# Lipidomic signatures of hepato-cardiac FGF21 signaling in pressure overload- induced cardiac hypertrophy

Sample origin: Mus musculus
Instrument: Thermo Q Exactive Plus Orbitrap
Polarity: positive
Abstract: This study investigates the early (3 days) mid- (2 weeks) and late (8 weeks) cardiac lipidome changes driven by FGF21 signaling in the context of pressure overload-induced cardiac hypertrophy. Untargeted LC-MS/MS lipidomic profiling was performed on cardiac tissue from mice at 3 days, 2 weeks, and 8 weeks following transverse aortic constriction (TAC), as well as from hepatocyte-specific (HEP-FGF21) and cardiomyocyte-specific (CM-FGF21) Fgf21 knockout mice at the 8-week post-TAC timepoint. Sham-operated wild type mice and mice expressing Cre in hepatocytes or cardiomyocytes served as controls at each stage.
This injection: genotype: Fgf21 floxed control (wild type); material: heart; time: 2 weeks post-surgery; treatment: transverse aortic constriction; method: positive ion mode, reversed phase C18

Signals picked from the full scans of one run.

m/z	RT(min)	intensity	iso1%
385.2730	10.29	3.6e5	-
986.1719	10.29	1.8e5	89
658.1188	10.29	1.7e5	73
889.6504	10.29	1.1e5	-
190.0730	10.29	9.0e4	-
170.1730	10.29	8.9e4	-
894.6470	10.29	8.8e4	-
635.5399	10.31	1.5e6	44
863.6624	10.31	1.4e6	64
224.1277	10.31	1.3e6	16
526.2925	10.31	1.2e6	33
877.6787	10.31	1.0e6	57
508.2818	10.31	9.9e5	26
1496.1421	10.31	2.9e5	77
800.5468	10.31	2.0e5	-
194.2636	10.31	1.8e5	-
657.4495	10.31	1.8e5	118
764.6157	10.31	1.6e5	-
891.6942	10.31	1.5e5	-
818.6372	10.31	1.4e5	-
198.5688	10.31	1.2e5	-
833.4762	10.31	1.2e5	-
589.5667	10.31	1.1e5	-
282.2785	10.31	9.9e4	-
799.6026	10.31	9.0e4	-
355.2834	10.31	8.6e4	-
194.2616	10.31	8.4e4	-
201.4358	10.31	8.4e4	-
325.2003	10.31	8.2e4	-
870.6687	10.33	8.2e5	50
829.6782	10.33	4.3e5	52
392.2918	10.33	3.7e5	31
791.5777	10.33	2.1e5	-
758.5444	10.33	2.0e5	-
606.4194	10.33	1.5e5	92
833.6580	10.33	1.1e5	-
603.4996	10.33	1.0e5	-
777.2691	10.33	9.3e4	-
849.6491	10.33	8.5e4	-
508.8968	10.33	8.3e4	-
